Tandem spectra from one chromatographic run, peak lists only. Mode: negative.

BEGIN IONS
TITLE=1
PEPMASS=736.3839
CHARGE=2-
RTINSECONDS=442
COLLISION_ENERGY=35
96.0084 9
110.0238 8
114.0551 7
128.0344 9
145.0973 17
196.1443 11
198.1603 14
241.0930 26
242.1498 100
243.1535 24
534.2913 27
535.2936 20
717.8642 13
718.3647 18
718.8591 8
726.8724 60
727.3732 94
736.3795 93
END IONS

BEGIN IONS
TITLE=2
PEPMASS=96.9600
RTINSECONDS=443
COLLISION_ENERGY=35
78.9584 45
79.9568 35
96.9594 100
END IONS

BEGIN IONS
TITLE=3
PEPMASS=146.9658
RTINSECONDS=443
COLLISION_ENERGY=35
61.9878 100
76.9664 9
100.9255 10
102.9312 24
102.9478 15
120.1267 9
END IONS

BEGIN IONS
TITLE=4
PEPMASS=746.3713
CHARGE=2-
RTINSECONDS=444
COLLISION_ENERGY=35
74.0240 29
82.9252 20
96.0082 16
153.0659 16
173.4632 100
173.4729 68
207.0759 23
240.1703 85
242.1491 43
259.1075 16
381.2125 25
505.2423 21
534.2898 29
544.2738 63
556.2697 19
624.2653 78
642.2726 24
737.3615 100
END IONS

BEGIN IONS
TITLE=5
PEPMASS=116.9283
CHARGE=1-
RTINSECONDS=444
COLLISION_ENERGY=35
99.9251 100
100.9253 4
116.9277 97
END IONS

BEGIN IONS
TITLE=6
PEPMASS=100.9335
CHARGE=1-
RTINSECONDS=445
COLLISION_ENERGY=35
65.1850 84
69.1513 100
69.8527 87
79.6973 88
79.8099 82
88.0556 80
95.5997 89
96.7127 88
END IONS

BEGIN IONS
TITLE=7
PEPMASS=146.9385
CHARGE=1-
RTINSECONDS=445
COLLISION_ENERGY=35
58.9564 8
61.9878 100
70.9887 8
98.0434 8
100.9250 16
102.9312 33
102.9482 12
106.0564 9
END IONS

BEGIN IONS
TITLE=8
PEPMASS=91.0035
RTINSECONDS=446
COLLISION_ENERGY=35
50.1163 80
51.2029 74
56.8176 81
66.2186 100
66.7208 76
88.9681 82
END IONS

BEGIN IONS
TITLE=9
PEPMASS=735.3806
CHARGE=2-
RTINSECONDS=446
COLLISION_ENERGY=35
114.0551 7
127.0504 5
128.0343 9
145.0973 11
173.4672 11
196.1443 10
198.1600 6
241.0930 17
242.1498 71
508.3106 5
534.2906 34
552.3017 6
708.8535 6
717.3641 14
717.8596 10
726.3703 98
726.8718 10
735.3759 100
END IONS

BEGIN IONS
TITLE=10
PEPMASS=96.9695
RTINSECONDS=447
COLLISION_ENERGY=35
58.9207 2
68.0571 2
74.9738 2
78.9584 100
79.9567 91
85.9949 2
END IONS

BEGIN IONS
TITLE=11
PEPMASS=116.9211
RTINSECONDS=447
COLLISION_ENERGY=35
99.9251 100
100.9253 3
END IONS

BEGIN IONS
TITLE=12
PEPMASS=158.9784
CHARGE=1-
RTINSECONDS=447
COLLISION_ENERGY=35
62.0866 5
76.1035 6
86.9930 16
92.9474 6
94.0016 6
102.9880 82
108.1169 6
130.9828 100
154.8113 7
END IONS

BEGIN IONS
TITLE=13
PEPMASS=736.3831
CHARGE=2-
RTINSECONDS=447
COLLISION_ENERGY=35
96.0085 10
127.0504 11
128.0344 21
173.4710 32
196.1446 19
198.1604 14
241.0923 15
242.1500 85
243.1535 17
381.1400 12
534.2906 17
535.2922 18
559.2546 11
718.3627 11
726.8743 44
727.3738 76
736.3848 100
1245.3339 11
END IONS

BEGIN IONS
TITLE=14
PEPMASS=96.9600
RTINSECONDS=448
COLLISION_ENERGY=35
78.9584 47
79.9567 35
96.9594 100
END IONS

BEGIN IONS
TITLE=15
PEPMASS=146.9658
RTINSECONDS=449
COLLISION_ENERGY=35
52.5843 9
54.5867 9
61.9878 100
63.8656 8
78.6941 8
91.2518 8
102.9312 22
102.9480 19
139.4687 8
END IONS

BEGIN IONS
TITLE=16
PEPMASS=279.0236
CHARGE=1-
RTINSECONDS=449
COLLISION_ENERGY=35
107.0370 25
108.0449 3
150.0552 84
175.8557 2
176.0260 11
194.0448 100
END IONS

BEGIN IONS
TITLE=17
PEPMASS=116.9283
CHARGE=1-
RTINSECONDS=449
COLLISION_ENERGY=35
99.9251 100
100.9253 4
116.9278 97
END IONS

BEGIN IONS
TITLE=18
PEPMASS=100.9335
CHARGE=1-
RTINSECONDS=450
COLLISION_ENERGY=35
50.5627 95
61.3212 89
67.5662 98
68.7335 98
72.3509 94
75.3510 84
75.4124 94
80.2623 98
85.7527 100
100.9332 99
END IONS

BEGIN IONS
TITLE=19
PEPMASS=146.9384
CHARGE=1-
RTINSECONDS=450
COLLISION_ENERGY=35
61.9878 100
89.1165 13
102.9312 43
102.9481 19
END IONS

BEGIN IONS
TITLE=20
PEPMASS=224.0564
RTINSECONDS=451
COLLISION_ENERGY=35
93.0340 4
107.0371 6
110.0238 4
122.0237 11
123.0317 100
137.0235 5
138.0187 20
148.0393 10
150.0550 10
161.9069 5
165.0422 41
177.9014 4
180.0655 40
190.9662 3
222.1825 3
224.0553 8
END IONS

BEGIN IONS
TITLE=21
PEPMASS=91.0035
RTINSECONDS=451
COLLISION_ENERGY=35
50.4965 82
52.7603 94
61.9888 85
75.6260 92
82.8324 100
END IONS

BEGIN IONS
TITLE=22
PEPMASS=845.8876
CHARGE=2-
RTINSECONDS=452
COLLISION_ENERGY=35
73.0402 13
96.0084 15
97.0399 11
109.0163 39
113.0713 18
115.0505 75
145.0609 19
145.0976 10
180.1018 11
181.0972 46
224.1392 16
225.0868 27
339.1660 18
384.2027 16
402.2135 24
772.8281 12
836.8774 34
845.8823 100
END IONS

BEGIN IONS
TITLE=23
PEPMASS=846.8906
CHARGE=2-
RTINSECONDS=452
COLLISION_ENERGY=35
73.0400 14
96.0084 27
97.0400 12
109.0162 58
113.0712 28
115.0505 100
145.0610 29
181.0972 70
224.1396 20
225.0871 39
255.1447 13
256.1442 15
339.1657 20
384.2031 19
402.2129 30
837.3738 14
837.8814 23
846.8853 62
END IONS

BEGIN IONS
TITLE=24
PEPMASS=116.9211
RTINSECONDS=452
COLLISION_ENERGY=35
73.0288 2
99.9251 100
100.9252 4
END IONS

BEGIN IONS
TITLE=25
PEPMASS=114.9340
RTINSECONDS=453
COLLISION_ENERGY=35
59.4893 9
73.8493 8
79.8420 10
90.2103 9
91.9558 8
97.9307 100
114.9333 86
END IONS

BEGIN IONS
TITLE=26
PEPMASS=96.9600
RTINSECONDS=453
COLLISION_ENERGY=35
78.9584 44
79.9567 43
91.9577 1
96.9594 100
END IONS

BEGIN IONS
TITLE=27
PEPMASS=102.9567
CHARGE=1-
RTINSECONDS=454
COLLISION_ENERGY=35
55.2424 89
59.1808 91
62.3577 78
63.8569 79
67.9019 83
68.6626 93
72.4601 85
72.6705 75
80.5519 100
83.0911 81
88.5836 93
END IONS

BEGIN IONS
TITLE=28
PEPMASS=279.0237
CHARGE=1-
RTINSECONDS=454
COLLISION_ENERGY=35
107.0370 22
144.0447 3
146.0600 4
150.0552 77
194.0448 100
END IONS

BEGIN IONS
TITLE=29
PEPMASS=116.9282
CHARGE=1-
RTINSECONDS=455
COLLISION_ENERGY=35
99.9251 100
100.9253 5
116.9277 88
END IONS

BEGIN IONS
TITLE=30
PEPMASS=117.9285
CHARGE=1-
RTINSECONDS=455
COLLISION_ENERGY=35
67.9156 4
73.9027 4
99.9250 10
100.9252 100
101.9233 9
102.0824 4
117.9279 94
END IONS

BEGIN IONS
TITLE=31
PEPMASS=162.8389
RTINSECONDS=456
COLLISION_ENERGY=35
65.0789 18
119.0494 42
129.1599 19
143.9514 18
162.8379 100
END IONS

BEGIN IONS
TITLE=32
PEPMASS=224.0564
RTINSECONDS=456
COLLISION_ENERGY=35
52.0371 4
59.0710 3
101.9403 5
107.0367 7
122.0238 10
123.0318 100
137.0234 5
138.0187 16
148.0393 13
150.0548 5
161.9073 5
165.0421 37
165.1912 4
177.9019 8
179.9175 5
180.0656 41
END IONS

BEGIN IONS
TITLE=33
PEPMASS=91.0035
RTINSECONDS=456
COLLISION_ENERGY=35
62.6258 100
84.4300 98
END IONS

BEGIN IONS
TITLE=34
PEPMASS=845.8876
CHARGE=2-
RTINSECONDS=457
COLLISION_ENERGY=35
73.0401 16
109.0160 25
115.0505 57
128.0346 12
145.0607 22
145.0971 13
173.4550 15
173.4619 60
173.4721 100
181.0974 37
224.1395 12
225.0861 15
339.1656 18
384.2008 11
402.2130 28
827.8643 11
836.8739 23
845.8809 48
END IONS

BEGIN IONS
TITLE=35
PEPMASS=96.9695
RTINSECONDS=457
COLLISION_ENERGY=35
77.8048 3
78.9584 100
79.9567 79
END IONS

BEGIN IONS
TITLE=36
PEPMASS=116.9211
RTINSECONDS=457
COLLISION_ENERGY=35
99.9251 100
100.9252 4
END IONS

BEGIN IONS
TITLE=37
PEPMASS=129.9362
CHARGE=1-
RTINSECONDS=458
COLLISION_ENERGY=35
61.9878 100
68.9168 14
81.9567 14
88.0395 35
121.0402 19
END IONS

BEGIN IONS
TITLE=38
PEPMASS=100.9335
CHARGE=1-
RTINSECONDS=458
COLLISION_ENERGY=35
61.4676 97
63.8293 100
74.3181 98
89.8570 94
END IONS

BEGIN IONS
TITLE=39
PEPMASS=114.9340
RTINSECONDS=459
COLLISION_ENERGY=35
63.9828 9
79.1027 8
97.9306 93
114.9333 100
END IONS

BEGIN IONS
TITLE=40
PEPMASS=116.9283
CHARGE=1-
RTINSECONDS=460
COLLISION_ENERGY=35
73.0289 2
99.9251 100
100.9253 3
116.9278 94
END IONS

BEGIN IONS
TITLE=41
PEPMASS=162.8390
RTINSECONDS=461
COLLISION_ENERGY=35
95.8574 7
95.9922 6
98.0599 7
162.8382 100
END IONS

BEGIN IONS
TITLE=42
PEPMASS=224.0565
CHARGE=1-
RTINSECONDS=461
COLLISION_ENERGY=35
71.9968 5
101.9399 8
122.0239 7
123.0318 100
138.0187 17
150.0555 7
161.9068 7
165.0421 41
177.9020 9
179.9181 7
180.0655 50
194.8553 6
224.0544 8
END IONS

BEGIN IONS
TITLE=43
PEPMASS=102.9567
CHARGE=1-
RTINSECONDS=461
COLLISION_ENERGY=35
62.2513 77
75.5822 71
81.3541 100
END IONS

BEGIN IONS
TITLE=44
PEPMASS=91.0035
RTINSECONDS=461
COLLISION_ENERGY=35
53.1093 81
53.4947 82
57.4566 84
63.0999 84
65.3165 82
66.9174 91
67.1577 97
76.2113 94
77.2795 84
80.3966 100
81.2409 81
END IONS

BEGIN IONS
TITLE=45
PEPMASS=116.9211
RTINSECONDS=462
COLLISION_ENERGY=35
99.9251 100
100.9253 4
END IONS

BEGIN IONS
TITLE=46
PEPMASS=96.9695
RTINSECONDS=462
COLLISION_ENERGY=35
55.9544 2
78.9584 100
79.9567 80
END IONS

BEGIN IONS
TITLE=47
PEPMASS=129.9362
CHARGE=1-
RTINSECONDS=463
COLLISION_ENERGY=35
61.9878 100
65.1024 14
67.3392 14
72.2657 14
79.6412 14
88.0398 21
88.0544 14
END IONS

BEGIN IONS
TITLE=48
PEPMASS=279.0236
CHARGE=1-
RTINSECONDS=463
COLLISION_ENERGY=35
52.0327 3
76.0225 3
82.9032 3
97.0403 4
100.9326 4
105.9082 3
107.0370 24
147.0443 3
148.8149 5
148.8228 4
148.8400 3
150.0551 80
164.0706 8
194.0448 100
201.1024 5
245.0922 12
END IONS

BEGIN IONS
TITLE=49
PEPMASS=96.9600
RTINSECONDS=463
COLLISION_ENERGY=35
54.9151 1
78.9584 52
79.9567 38
96.9594 100
END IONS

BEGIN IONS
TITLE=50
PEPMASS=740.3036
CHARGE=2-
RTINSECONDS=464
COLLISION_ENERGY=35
77.0194 25
99.4100 26
127.0505 34
128.0343 59
144.0770 31
173.4668 100
180.0656 54
219.4431 26
354.2114 64
422.1374 42
425.2066 26
649.1780 84
731.2914 71
813.0504 37
858.0385 28
1039.2697 28
1152.2740 29
1175.6824 27
END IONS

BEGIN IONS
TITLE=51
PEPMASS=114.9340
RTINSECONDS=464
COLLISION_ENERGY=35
52.0105 7
97.9307 100
110.9566 8
114.9335 59
END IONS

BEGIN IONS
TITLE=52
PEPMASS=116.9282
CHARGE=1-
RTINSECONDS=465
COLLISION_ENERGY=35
99.9251 100
100.9253 4
116.9277 94
END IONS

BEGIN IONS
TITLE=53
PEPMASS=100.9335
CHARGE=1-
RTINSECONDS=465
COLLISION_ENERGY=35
78.5416 98
79.9169 96
81.8870 84
93.1605 100
END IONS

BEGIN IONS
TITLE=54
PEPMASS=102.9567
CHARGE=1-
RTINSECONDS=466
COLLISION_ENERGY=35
50.2125 90
52.7286 80
61.6636 78
68.3842 100
68.4678 87
69.3834 100
75.2026 94
77.6977 86
81.3943 94
END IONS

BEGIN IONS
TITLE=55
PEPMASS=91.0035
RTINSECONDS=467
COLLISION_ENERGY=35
63.7266 100
65.0915 83
74.0410 95
77.5782 84
79.5420 90
81.8690 84
84.2290 84
END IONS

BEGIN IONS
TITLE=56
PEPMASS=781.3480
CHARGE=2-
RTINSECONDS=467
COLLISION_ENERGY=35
87.0557 26
96.0084 16
109.0162 63
113.0713 17
129.0662 78
173.4702 35
181.0972 58
224.1393 23
225.0868 43
311.1708 33
339.1658 19
515.2602 19
659.2910 12
708.2906 27
763.3339 23
772.3375 87
772.8380 12
781.3423 100
END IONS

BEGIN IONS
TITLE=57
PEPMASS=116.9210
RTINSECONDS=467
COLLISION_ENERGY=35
73.0289 2
99.9251 100
100.9252 4
END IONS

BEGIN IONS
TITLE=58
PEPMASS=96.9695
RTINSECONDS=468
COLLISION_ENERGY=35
51.9988 2
63.9970 2
76.0922 2
76.9708 2
78.9584 100
79.9567 68
END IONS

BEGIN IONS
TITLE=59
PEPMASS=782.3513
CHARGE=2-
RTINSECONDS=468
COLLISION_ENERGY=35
87.0557 29
96.0085 28
109.0163 70
113.0713 23
115.0504 18
129.0662 78
173.4640 17
181.0972 71
182.1006 17
224.1388 26
225.0869 40
311.1701 20
339.1655 25
709.2898 13
764.3298 12
772.8392 40
773.3395 60
782.3438 100
END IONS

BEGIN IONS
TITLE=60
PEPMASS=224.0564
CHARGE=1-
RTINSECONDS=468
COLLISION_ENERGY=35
77.0396 14
86.9462 13
107.0367 15
108.0446 14
118.0655 19
123.0316 100
136.0761 19
137.0235 17
138.0183 39
159.1208 15
161.9073 22
165.0419 37
177.9021 29
180.0658 68
180.9911 14
218.7872 15
END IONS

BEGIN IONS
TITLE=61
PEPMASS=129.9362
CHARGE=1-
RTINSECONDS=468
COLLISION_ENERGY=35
61.9879 100
80.9926 13
88.0398 23
97.9659 14
119.1050 12
END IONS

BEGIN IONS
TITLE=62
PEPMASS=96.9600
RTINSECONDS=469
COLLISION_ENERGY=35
63.0513 1
73.9243 1
78.9584 46
79.9567 35
85.0297 1
96.9594 100
END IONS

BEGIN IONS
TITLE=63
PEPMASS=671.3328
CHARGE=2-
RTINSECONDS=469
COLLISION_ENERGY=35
73.5908 3
96.0085 10
110.0238 3
114.0188 4
114.0553 38
167.0450 3
173.4675 17
184.0720 3
241.0928 8
362.2082 3
406.1974 4
411.1924 4
644.8040 5
653.3187 12
653.8104 8
662.3232 100
662.8245 9
671.3289 64
END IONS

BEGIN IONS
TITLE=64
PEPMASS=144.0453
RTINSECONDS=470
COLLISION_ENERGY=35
60.9521 5
85.9137 5
138.9485 6
144.0446 100
END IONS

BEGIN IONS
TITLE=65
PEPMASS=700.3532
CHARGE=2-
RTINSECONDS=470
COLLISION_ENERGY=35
128.0345 7
130.0865 6
148.7711 5
148.7794 6
148.7883 10
148.7972 6
148.8067 6
148.8150 6
173.4686 9
213.1231 13
369.2128 5
426.2316 6
596.3034 14
626.3152 18
656.3284 15
670.3449 7
682.3196 5
700.3516 100
END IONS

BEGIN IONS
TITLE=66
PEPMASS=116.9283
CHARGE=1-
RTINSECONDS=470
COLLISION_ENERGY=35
99.9251 100
100.9253 4
116.9278 95
END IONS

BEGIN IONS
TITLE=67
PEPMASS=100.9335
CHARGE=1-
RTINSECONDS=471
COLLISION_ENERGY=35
57.3468 100
85.9958 85
94.7964 100
END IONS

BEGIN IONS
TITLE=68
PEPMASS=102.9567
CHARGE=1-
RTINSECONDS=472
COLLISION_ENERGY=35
50.8549 98
63.7420 88
69.0935 95
72.0037 100
73.2290 93
79.0877 91
END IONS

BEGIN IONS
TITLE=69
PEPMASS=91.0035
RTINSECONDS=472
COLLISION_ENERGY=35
58.4800 89
63.0906 94
79.2032 89
81.4977 100
89.3857 90
END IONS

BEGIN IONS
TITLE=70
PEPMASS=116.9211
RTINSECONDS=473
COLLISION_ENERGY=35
73.0288 2
99.9251 100
100.9252 4
END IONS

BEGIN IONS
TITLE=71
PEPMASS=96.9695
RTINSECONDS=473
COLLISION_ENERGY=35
78.9584 100
79.9567 70
90.8725 2
END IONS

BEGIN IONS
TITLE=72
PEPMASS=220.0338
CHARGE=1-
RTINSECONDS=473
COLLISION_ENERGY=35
51.2980 18
54.5244 16
61.1892 19
66.5415 21
66.9838 19
70.6581 16
73.1111 16
84.6893 16
99.9448 51
107.7550 18
109.8834 20
115.7770 18
137.2110 22
138.4170 17
139.4845 17
140.3946 17
149.7464 21
173.4672 100
END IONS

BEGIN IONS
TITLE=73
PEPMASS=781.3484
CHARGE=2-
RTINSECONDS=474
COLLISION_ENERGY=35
87.0556 36
96.0082 32
109.0160 60
113.0712 28
129.0661 49
148.7715 29
148.7798 50
148.7888 53
148.7971 39
148.8064 33
148.8156 23
173.4661 57
181.0970 68
225.0867 52
311.1698 25
551.0349 22
772.3387 39
781.3391 100
END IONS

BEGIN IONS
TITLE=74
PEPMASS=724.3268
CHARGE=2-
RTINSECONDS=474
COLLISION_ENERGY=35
80.4794 3
96.0085 4
97.0402 3
113.0713 6
115.0506 26
128.0346 3
145.0610 7
164.0708 9
180.1021 3
181.0972 11
195.1129 3
224.1393 5
237.1345 3
339.1656 6
403.1967 5
472.1960 3
715.3168 22
724.3220 100
END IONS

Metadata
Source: Homo sapiens
Instrument: Thermo Fusion Tribrid Orbitrap
Preparation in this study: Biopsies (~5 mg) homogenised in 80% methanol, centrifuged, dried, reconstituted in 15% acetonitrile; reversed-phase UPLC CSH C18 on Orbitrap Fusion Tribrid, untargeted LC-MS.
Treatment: before FMT-AID
Clinical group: ulcerative colitis
Material: colon biopsy
Run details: factor: Pre-FMT; sample source: Biopsy
Study: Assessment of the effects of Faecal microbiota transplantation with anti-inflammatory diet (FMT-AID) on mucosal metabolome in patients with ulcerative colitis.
